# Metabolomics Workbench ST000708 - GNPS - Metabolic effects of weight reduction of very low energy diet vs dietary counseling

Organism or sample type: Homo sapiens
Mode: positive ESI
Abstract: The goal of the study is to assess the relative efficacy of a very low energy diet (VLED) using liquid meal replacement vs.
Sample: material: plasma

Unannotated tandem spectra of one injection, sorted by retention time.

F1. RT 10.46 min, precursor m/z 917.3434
#ProductMz;INTENSITY
917.3398;100
612.8815;94
613.8884;68
611.8766;13
614.8926;9

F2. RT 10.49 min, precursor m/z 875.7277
#ProductMz;INTENSITY
602.5193;100
576.5032;96
578.5190;93
575.5002;63
601.5158;60
577.5153;60
858.7580;40
574.4887;19
604.5345;18
580.5345;13
573.4862;11
840.7462;9
552.5036;8
603.5326;8
579.5306;7
551.5017;5
872.9949;5
263.2368;4

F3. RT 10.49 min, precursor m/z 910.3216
#ProductMz;INTENSITY
905.7566;100
606.8485;98
605.8399;95
607.8503;91
608.8535;83
609.8669;73
610.8711;69
611.8725;43
604.8343;16
623.5023;15
651.5212;11
603.5336;10
589.5085;10
601.5417;9
612.8818;8
627.5488;8
902.8810;7
612.8583;7
649.5396;6
625.5057;5
625.5320;5
601.5175;5

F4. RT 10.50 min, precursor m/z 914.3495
#ProductMz;INTENSITY
610.8703;100
609.8630;91
611.8761;73
612.8816;41
613.8896;17
608.8594;8

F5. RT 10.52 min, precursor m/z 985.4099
#ProductMz;INTENSITY
102.1278;100
985.4048;100
88.1120;16
103.1329;10
100.1111;5

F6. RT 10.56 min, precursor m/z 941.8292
#ProductMz;INTENSITY
941.8223;100
856.7401;25
579.5256;4
924.7944;4
668.5685;2
580.5161;2
640.5441;2
580.5283;2
627.5355;2
654.5739;2
626.5027;2
840.7496;2
102.1268;2
897.7565;1
579.5488;1
59.0634;1
295.2593;1
682.5843;1
924.8476;1
594.5459;1
615.5458;1
641.5508;1

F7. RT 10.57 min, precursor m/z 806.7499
#ProductMz;INTENSITY
806.7567;100
561.5257;92
509.4918;83
533.4918;64
537.5236;28
563.5338;25
535.5043;23
547.4724;22
789.7324;15
507.4721;13
589.5635;10
577.5111;8
549.4806;7
521.4551;7

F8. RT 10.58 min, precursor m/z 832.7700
#ProductMz;INTENSITY
832.7654;100
535.5051;40
559.5059;39
561.5203;30
587.5356;25
815.7479;23
537.5229;19
573.4876;14
575.4940;7
551.5023;7
547.4687;6
563.5432;5
533.4871;5
589.5500;3
579.5306;3
549.4885;2
574.4874;2
523.4713;2

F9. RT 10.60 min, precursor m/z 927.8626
#ProductMz;INTENSITY
910.7897;100
654.5511;79
606.5531;73
628.5359;68
626.5200;57
605.5455;44
578.5187;41
653.5458;32
627.5295;32
580.5364;31
625.5168;27
577.5140;26
579.5305;17
604.5373;16
287.2379;9
603.5324;9
313.2672;8
892.7830;7
552.5072;7
339.2891;7
315.2670;7
924.8665;7

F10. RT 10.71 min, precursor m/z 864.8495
#ProductMz;INTENSITY
565.5153;100
591.5308;99
577.5156;93
563.5004;45
605.5471;23
579.5300;19
551.5003;19
593.5457;5
847.7723;5

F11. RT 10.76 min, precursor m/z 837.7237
#ProductMz;INTENSITY
564.5294;100
563.5297;91
562.5275;49
539.5266;47
538.5230;39
540.5323;35
820.7756;25
577.5049;23
537.5196;18
566.5505;17
565.5388;17
578.5155;15
591.5615;11
561.5170;8
576.5026;7
536.5121;6
552.4988;5
535.4965;5
590.5526;5
592.5654;5
575.5005;4

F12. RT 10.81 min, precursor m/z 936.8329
#ProductMz;INTENSITY
936.8240;100
563.5376;23
919.8069;16
637.5485;10
589.5536;7
102.1284;7
677.5491;4
639.5720;3
651.5270;2
653.5488;2
339.2746;2
679.5510;2
649.5123;1

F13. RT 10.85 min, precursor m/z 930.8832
#ProductMz;INTENSITY
631.5624;100
603.5316;72
629.5480;23
913.8176;16
633.5793;16
657.5793;15
605.5474;14
577.5168;9
575.5018;8
601.5161;5

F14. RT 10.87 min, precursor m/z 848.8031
#ProductMz;INTENSITY
848.7955;100
575.5351;94
551.5362;40
549.5192;37
563.5353;29
589.5478;21
577.5328;18
831.7756;14
561.5209;8
603.5441;5

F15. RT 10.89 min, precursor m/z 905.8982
#ProductMz;INTENSITY
606.5500;100
604.5353;98
605.5475;59
603.5317;56
608.5667;30
632.5665;17
607.5639;16
576.5033;9
888.8076;8
631.5628;7
578.5197;7
575.5007;5
577.5164;4

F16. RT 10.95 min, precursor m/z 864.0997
#ProductMz;INTENSITY
590.5557;100
564.5402;71
589.5521;43
563.5362;37
846.7929;24
578.5188;22
577.5156;12

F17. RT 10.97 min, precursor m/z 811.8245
#ProductMz;INTENSITY
538.5253;100
537.5230;49
794.7633;18
552.5061;14
566.5557;12
551.4990;5
565.5526;5

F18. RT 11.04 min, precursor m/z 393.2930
#ProductMz;INTENSITY
150.0250;100
149.0221;96
393.2877;78
151.0283;52
168.0359;13
167.0327;13
169.0366;9
281.1597;8
71.0895;5
271.9425;5

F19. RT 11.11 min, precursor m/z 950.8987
#ProductMz;INTENSITY
868.7783;100
693.5632;8
867.7867;7
679.5564;6
577.5569;4

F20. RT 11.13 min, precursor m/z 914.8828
#ProductMz;INTENSITY
565.5520;100
897.8208;54
613.5508;28
641.5849;24
657.5770;19
655.5605;14
629.5396;12
627.5304;10
631.5626;9
628.5330;6
577.5209;5
603.5319;5
315.2654;5
575.4973;4
615.5727;4
563.5352;4

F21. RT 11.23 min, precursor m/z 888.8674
#ProductMz;INTENSITY
603.5315;100
631.5630;34
605.5496;8
869.7922;7
575.4993;7

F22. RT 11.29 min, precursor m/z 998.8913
#ProductMz;INTENSITY
998.8882;100
913.8121;13
701.6400;10
940.8390;6
601.5171;5
699.6273;4
599.5037;3
981.8702;3
675.6266;2
673.6185;1
629.5406;1
916.8331;1
627.5364;1
963.8698;1
603.5178;1
615.5357;1
649.5989;1
915.8450;1
981.9125;1
711.6329;1
939.8300;1
697.6179;1

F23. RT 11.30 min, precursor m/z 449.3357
#ProductMz;INTENSITY
59.0624;100
328.9409;16
367.1951;8
366.2186;8
321.2505;7
102.1320;4

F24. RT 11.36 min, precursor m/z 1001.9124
#ProductMz;INTENSITY
1001.9117;100
689.6435;10
986.9145;5
687.6070;5
713.6424;4
59.0625;3
601.5092;3
984.8940;2
714.6287;2
673.6561;1
602.4892;1
591.5158;1
687.6409;1
603.5134;1
601.5323;1

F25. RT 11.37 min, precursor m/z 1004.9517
#ProductMz;INTENSITY
1004.9410;100
88.1115;12
986.9503;8
591.5999;6
945.7599;6
922.8627;4

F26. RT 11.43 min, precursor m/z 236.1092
#ProductMz;INTENSITY
159.0643;100
158.0133;14
98.9766;11
194.0922;8
180.1134;8
219.1297;8
99.0421;5
102.1317;5
152.0796;5
124.0872;4

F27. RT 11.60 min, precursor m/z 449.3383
#ProductMz;INTENSITY
449.3427;100
59.0629;37
389.0034;9
367.2711;4
102.1260;2

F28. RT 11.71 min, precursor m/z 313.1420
#ProductMz;INTENSITY
149.0231;100
91.0551;81
313.1412;37
205.0850;25
269.0351;17
105.0285;10
187.0296;5

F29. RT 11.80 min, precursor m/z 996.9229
#ProductMz;INTENSITY
649.6437;100
979.9017;59
611.5299;40
711.6354;28
739.6558;23
737.6434;22
711.5982;7
601.5148;7
313.2488;7
639.5749;7
629.5332;6
979.7433;6
675.6404;5
687.6183;4
723.6417;4

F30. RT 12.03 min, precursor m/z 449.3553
#ProductMz;INTENSITY
59.0628;100
366.2163;4
